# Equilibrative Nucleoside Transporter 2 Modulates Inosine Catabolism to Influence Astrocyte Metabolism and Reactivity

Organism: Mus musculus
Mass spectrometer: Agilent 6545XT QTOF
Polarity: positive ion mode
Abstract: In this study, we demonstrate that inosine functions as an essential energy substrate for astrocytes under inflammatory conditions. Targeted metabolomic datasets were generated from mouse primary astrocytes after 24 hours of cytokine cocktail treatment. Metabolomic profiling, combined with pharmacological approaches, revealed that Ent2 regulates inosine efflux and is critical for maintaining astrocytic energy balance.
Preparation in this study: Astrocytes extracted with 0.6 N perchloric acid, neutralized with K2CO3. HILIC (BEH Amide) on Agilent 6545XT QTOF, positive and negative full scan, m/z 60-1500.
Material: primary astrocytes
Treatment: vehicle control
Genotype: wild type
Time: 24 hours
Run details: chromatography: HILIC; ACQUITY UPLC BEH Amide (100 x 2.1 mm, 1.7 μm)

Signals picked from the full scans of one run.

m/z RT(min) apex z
205.097 2.27 7.7e2 -
227.095 2.27 4.9e2 -
117.058 2.27 3.1e2 -
135.030 2.28 1.2e3 -
156.077 2.28 6.8e2 -
447.344 2.28 4.9e2 -
196.054 2.28 4.2e2 -
226.180 2.28 3.4e2 -
82.914 2.28 3.0e2 -
81.070 2.29 1.1e3 -
143.117 2.29 4.6e2 -
144.081 2.29 4.2e2 -
114.066 2.29 1.2e3 -
83.085 2.29 4.0e2 -
121.064 2.29 3.8e2 -
111.080 2.30 7.1e2 -
153.059 2.30 6.7e2 -
237.195 2.30 3.9e2 -
88.040 2.30 2.9e2 -
150.111 2.30 2.9e2 -
253.128 2.31 1.1e3 -
257.068 2.31 4.4e2 -
125.096 2.31 4.0e2 -
326.092 2.31 3.4e2 -
155.108 2.31 3.2e2 -
174.038 2.32 8.8e2 -
421.328 2.32 6.8e2 -
129.102 2.32 5.5e2 -
215.139 2.32 4.5e2 -
114.092 2.32 2.9e2 -
122.097 2.33 6.2e2 -
291.070 2.33 6.0e2 -
275.110 2.33 5.1e2 -
123.117 2.33 4.3e2 -
109.076 2.34 8.7e2 -
162.021 2.34 4.9e2 -
181.124 2.34 3.9e2 -
74.096 2.34 3.8e2 -
80.050 2.34 3.8e2 -
137.070 2.34 2.9e2 -
219.043 2.34 8.7e2 -
124.086 2.34 5.2e2 -
355.117 2.34 4.6e2 -
135.081 2.34 4.3e2 -
393.286 2.34 3.5e2 -
173.037 2.34 3.2e2 -
100.040 2.35 9.5e2 -
101.071 2.35 8.2e2 -
228.098 2.35 7.7e2 -
204.116 2.35 6.6e2 -
98.006 2.35 5.8e2 -
302.038 2.35 3.6e2 -
234.091 2.35 3.1e2 -
239.126 2.35 3.0e2 -
233.058 2.35 2.8e2 -
216.080 2.35 2.7e2 -
246.066 2.36 1.3e3 -
170.026 2.36 1.2e3 -
303.185 2.36 1.2e3 -
240.078 2.36 1.1e3 -
250.080 2.36 7.3e2 -
222.084 2.36 6.7e2 -
168.011 2.36 5.1e2 -
222.113 2.36 4.9e2 -
137.097 2.36 4.9e2 -
247.057 2.36 4.7e2 -
95.025 2.36 4.4e2 -
199.053 2.36 4.4e2 -
322.022 2.36 3.9e2 -
127.051 2.36 3.8e2 -
146.081 2.36 3.7e2 -
156.048 2.36 3.1e2 -
210.111 2.36 2.9e2 -
196.006 2.37 1.3e3 -
84.974 2.37 1.2e3 -
306.049 2.37 9.7e2 -
213.032 2.37 7.5e2 -
159.059 2.37 5.5e2 -
126.001 2.37 4.7e2 -
160.901 2.37 4.2e2 -
267.040 2.37 3.8e2 -
170.118 2.37 3.3e2 -
307.044 2.37 3.0e2 -
395.089 2.37 2.5e2 -
128.016 2.38 8.2e2 -
118.122 2.38 5.9e2 -
83.050 2.38 4.0e2 -
176.066 2.38 3.8e2 -
324.006 2.38 3.3e2 -
337.142 2.38 3.2e2 -
176.092 2.39 1.1e3 -
266.075 2.39 4.0e2 -
359.126 2.39 3.5e2 -
102.091 2.39 3.1e2 -
103.039 2.39 9.1e2 -
90.055 2.39 7.8e2 -
113.060 2.39 6.9e2 -
223.020 2.39 6.1e2 -
59.049 2.39 4.4e2 -
136.075 2.39 3.1e2 -
231.084 2.40 1.2e3 -
202.107 2.40 7.7e2 -
163.096 2.40 6.5e2 -
89.060 2.40 5.5e2 -
153.065 2.40 4.5e2 -
158.081 2.40 4.0e2 -
141.091 2.40 3.9e2 -
209.102 2.41 9.4e2 -
194.117 2.41 8.7e2 -
184.097 2.41 5.6e2 -
124.025 2.41 4.1e2 -
110.060 2.41 3.7e2 -
133.086 2.41 2.5e2 -
211.134 2.42 2.8e2 -
125.096 2.43 4.0e2 -
169.133 2.43 3.7e2 -
144.927 2.44 1.2e3 -
269.161 2.44 3.9e2 -
112.095 2.44 3.4e2 -
229.064 2.44 3.3e2 -
143.027 2.45 3.8e2 -
81.913 2.46 2.6e2 -
134.082 2.47 1.0e3 -
110.096 2.47 9.6e2 -
209.053 2.47 9.2e2 -
169.061 2.47 6.1e2 -
239.222 2.47 3.5e2 -
87.045 2.48 1.1e3 -
162.013 2.48 7.0e2 -
242.105 2.48 5.2e2 -
69.070 2.49 1.2e3 -
292.096 2.49 8.3e2 -
156.029 2.49 6.0e2 -
228.193 2.49 3.5e2 -
399.085 2.49 3.1e2 -
193.119 2.49 1.3e3 -
125.015 2.49 1.1e3 -
183.002 2.49 1.1e3 -
94.041 2.49 9.1e2 -
141.010 2.49 8.4e2 -
107.049 2.49 7.5e2 -
115.076 2.49 7.1e2 -
131.007 2.49 6.1e2 -
118.042 2.49 4.5e2 -
225.206 2.49 2.6e2 -
155.026 2.50 1.1e3 -
82.065 2.50 9.5e2 -
155.007 2.50 7.9e2 -
337.142 2.50 6.8e2 -
497.022 2.50 5.9e2 -
182.003 2.50 5.7e2 -
172.181 2.50 4.9e2 -
93.034 2.50 4.9e2 -
69.034 2.50 4.4e2 -
196.143 2.50 3.5e2 -
209.118 2.50 2.4e2 -
198.197 2.51 1.0e3 -
275.979 2.51 5.6e2 -
73.085 2.51 5.3e2 -
228.090 2.51 5.0e2 -
57.034 2.51 5.0e2 -
234.090 2.51 4.1e2 -
142.086 2.51 3.6e2 -
90.111 2.51 3.5e2 -
148.097 2.51 3.4e2 -
172.097 2.51 2.9e2 -
210.196 2.51 2.3e2 -
156.077 2.52 6.6e2 -
155.070 2.52 6.2e2 -
148.039 2.52 3.9e2 -
143.154 2.52 3.8e2 -
171.022 2.52 3.7e2 -
229.130 2.52 3.0e2 -
435.105 2.52 2.5e2 -
180.077 2.53 5.6e2 -
128.126 2.53 4.1e2 -
102.091 2.53 3.7e2 -
226.107 2.53 3.6e2 -
93.011 2.54 8.0e2 -
96.056 2.54 6.3e2 -
159.065 2.54 6.3e2 -
142.142 2.54 4.6e2 -
159.118 2.54 3.8e2 -
83.085 2.54 3.6e2 -
243.133 2.54 3.5e2 -
150.111 2.54 3.4e2 -
103.039 2.54 9.5e2 -
96.080 2.54 7.6e2 -
147.169 2.54 6.3e2 -
134.118 2.54 5.2e2 -
114.092 2.54 3.9e2 -
124.025 2.54 3.8e2 -
457.142 2.54 3.2e2 -
281.988 2.55 7.0e2 -
451.167 2.55 6.0e2 -
100.022 2.55 5.9e2 -
84.974 2.55 4.8e2 -
327.007 2.55 3.6e2 -
175.053 2.55 3.5e2 -
165.091 2.55 3.5e2 -
